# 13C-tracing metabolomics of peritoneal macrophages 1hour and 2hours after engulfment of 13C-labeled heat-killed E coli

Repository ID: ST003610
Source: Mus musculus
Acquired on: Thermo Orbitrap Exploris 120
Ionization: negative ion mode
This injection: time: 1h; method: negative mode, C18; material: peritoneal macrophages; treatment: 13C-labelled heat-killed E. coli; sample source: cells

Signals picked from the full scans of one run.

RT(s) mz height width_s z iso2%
41 344.979 7.4e5 7 - -
41 538.975 6.8e5 3 - -
41 145.098 5.3e5 8 - -
41 687.007 5.3e5 3 - -
41 716.997 4.9e5 2 1 -
41 509.022 3.6e5 4 - -
41 702.981 3.3e5 3 - -
41 360.990 2.9e5 5 - -
41 238.994 2.8e5 6 - -
41 799.000 2.7e5 2 - -
41 724.984 2.6e5 2 - -
41 428.977 2.6e5 5 - -
41 377.092 2.5e5 2 - -
41 606.963 2.2e5 3 - -
41 650.968 2.1e5 5 - -
41 486.962 2.0e5 6 - -
41 239.077 1.6e5 4 - -
41 363.076 1.5e5 4 - -
41 732.971 1.5e5 2 - -
41 360.953 1.4e5 3 - -
41 577.009 1.4e5 3 - -
41 390.982 1.4e5 2 - -
41 718.956 1.4e5 2 - -
41 472.946 1.3e5 3 - -
41 576.973 1.3e5 3 - -
41 635.997 1.2e5 2 - -
41 784.984 1.2e5 5 - -
41 888.989 1.2e5 1 - -
41 223.997 1.1e5 2 - -
41 554.989 9.5e4 1 - -
41 624.064 9.0e4 1 - -
41 904.964 8.3e4 2 - -
41 142.975 6.5e5 8 - -
41 427.019 5.7e5 4 - -
41 100.934 4.2e5 6 - -
41 442.993 2.8e5 4 - -
41 672.992 2.2e5 2 - -
41 442.956 2.1e5 5 - -
41 524.959 2.0e5 3 - -
41 295.089 1.8e5 7 - -
41 480.991 1.6e5 4 - -
41 688.965 1.6e5 3 - -
41 556.077 1.3e5 2 - -
41 80.002 1.2e5 34 - -
42 263.012 7.5e5 5 - -
42 456.972 6.0e5 3 1 -
42 656.997 2.2e5 3 - -
42 346.974 2.1e5 5 - -
42 769.011 1.9e5 2 - -
42 672.971 1.8e5 2 - -
42 524.996 1.6e5 4 - -
42 740.958 1.5e5 3 - -
42 636.952 1.3e5 2 - -
42 806.987 1.3e5 3 - -
42 808.945 1.0e5 2 - -
42 881.003 9.7e4 1 - -
42 591.025 9.3e4 2 - -
42 278.950 9.0e4 2 - -
42 194.989 7.9e5 8 - -
42 206.010 6.5e5 1 - -
42 262.976 5.6e5 4 - -
42 413.003 5.1e5 4 - -
42 248.997 4.2e5 5 - -
42 84.991 3.6e5 2 - -
42 560.978 3.3e5 4 - -
42 292.966 3.3e5 6 - -
42 574.994 3.1e5 4 - -
42 642.981 3.0e5 4 - -
42 658.955 2.4e5 4 - -
42 181.072 1.8e5 2 - -
42 510.980 1.7e5 4 - -
42 494.970 1.6e5 4 - -
42 644.940 1.5e5 4 - -
42 224.978 1.5e5 3 - -
42 710.969 1.4e5 3 - -
42 822.961 9.5e4 2 - -
42 87.045 8.2e4 4 - -
42 331.000 8.0e5 5 1 -
42 495.006 3.5e5 4 - -
42 316.984 2.8e5 5 - -
42 576.952 2.3e5 3 - -
42 562.936 1.8e5 4 - -
42 414.961 1.5e5 4 - -
42 412.967 1.5e5 6 - -
42 180.973 1.4e5 3 - -
42 330.964 1.2e5 4 - -
42 548.921 1.0e5 3 - -
42 630.924 9.3e4 2 - -
42 712.927 8.2e4 1 - -
43 181.009 8.3e5 5 - -
43 130.944 4.1e5 6 - -
43 410.987 3.0e5 5 - -
43 398.988 2.5e5 4 - -
43 628.966 1.8e5 4 - -
43 128.960 1.3e5 8 - -
43 532.947 9.7e4 3 - -
43 792.972 8.9e4 3 - -
43 478.975 3.1e5 4 - -
43 492.991 2.4e5 4 - -
43 546.962 2.3e5 4 - -
43 412.946 1.6e5 4 - -
43 508.965 1.5e5 4 - -
43 234.981 1.3e5 4 - -
43 264.971 8.2e4 4 - -
43 496.964 8.1e4 4 - -
43 494.949 2.1e5 4 - -
43 614.950 9.0e4 3 - -
43 396.972 3.4e5 4 - -
43 246.981 2.9e5 4 - -
43 328.984 2.1e5 4 - -
43 278.987 1.2e5 5 - -
43 562.994 9.5e4 3 - -
43 317.977 9.0e4 5 - -
43 158.939 8.3e4 4 - -
44 332.958 1.4e5 2 - -
44 480.933 9.8e4 3 - -
44 312.095 9.2e4 2 - -
44 464.959 1.7e5 4 - -
44 426.961 1.2e5 5 - -
44 330.943 9.2e4 4 - -
44 99.009 6.3e5 3 1 -
44 219.015 4.9e5 2 1 -
44 142.999 4.6e5 1 - -
44 166.994 4.5e5 5 - -
44 112.988 3.4e5 1 - -
44 201.025 3.2e5 3 - -
44 382.956 2.0e5 4 - -
44 262.955 1.1e5 4 - -
44 302.969 9.7e4 4 - -
44 84.991 5.1e5 2 - -
44 243.062 4.1e5 4 1 -
44 232.966 2.9e5 4 - -
44 314.969 2.1e5 4 - -
44 115.921 2.0e5 6 - -
44 300.953 1.1e5 3 - -
44 248.939 1.1e5 4 - -
44 152.978 1.1e5 5 - -
44 283.029 1.0e5 8 - -
44 218.950 1.0e5 3 - -
44 238.067 8.7e4 5 - -
45 252.083 9.7e4 4 - -
45 208.986 4.7e5 1 - -
45 80.917 3.7e5 2 - -
45 103.040 3.4e5 1 - -
45 210.983 1.4e5 2 - -
45 160.936 1.1e5 1 - -
45 94.981 1.0e5 15 - -
45 204.971 9.1e4 4 - -
45 226.996 8.7e5 2 - -
45 126.965 4.8e5 3 - -
45 228.993 3.2e5 2 - -
45 290.945 3.2e5 2 1 -
45 241.012 2.4e5 3 1 41
45 170.080 1.5e5 5 - -
45 279.039 1.0e5 7 - -
45 190.955 8.2e4 3 - -
46 201.026 4.8e5 10 - -
46 187.010 3.2e5 19 1 14
46 188.046 8.2e4 7 - -
47 235.974 5.9e5 5 - -
47 338.989 8.7e4 8 - -
47 78.919 3.6e5 1 - -
47 190.054 9.6e4 9 - -
48 80.917 4.1e5 3 - -
48 103.040 3.2e5 2 - -
48 172.994 8.8e4 42 - -
48 126.965 4.5e5 7 - -
48 83.025 2.0e5 1 - -
49 151.026 5.3e5 2 - -
50 78.959 1.5e5 1 - -
50 78.919 3.7e5 3 - -
50 134.895 8.0e5 13 - -
50 136.892 2.7e5 19 - -
51 194.906 5.1e5 8 - -
51 80.917 3.9e5 2 - -
51 103.040 3.0e5 1 - -
51 120.032 3.0e5 8 - -
51 162.893 2.0e5 8 - -
51 195.906 8.4e4 51 1 -
51 201.124 1.6e5 11 - -
51 96.970 8.0e5 5 - -
51 187.109 3.1e5 11 1 -
51 83.025 2.4e5 4 - -
51 160.893 1.4e5 10 - -
51 159.894 1.3e5 17 - -
52 112.986 4.0e5 2 - -
52 96.970 7.3e5 1 - -
52 78.919 3.7e5 1 - -
52 258.182 2.1e5 9 - -
53 103.040 2.9e5 4 - -
53 78.959 1.2e5 8 - -
53 78.919 3.7e5 1 - -
53 120.032 2.8e5 1 - -
54 80.917 3.8e5 3 - -
54 160.893 1.3e5 4 - -
54 115.040 9.6e4 5 - -
55 101.024 1.6e5 4 - -
55 194.906 4.6e5 2 - -
55 126.965 4.4e5 2 - -
55 112.986 3.7e5 2 - -
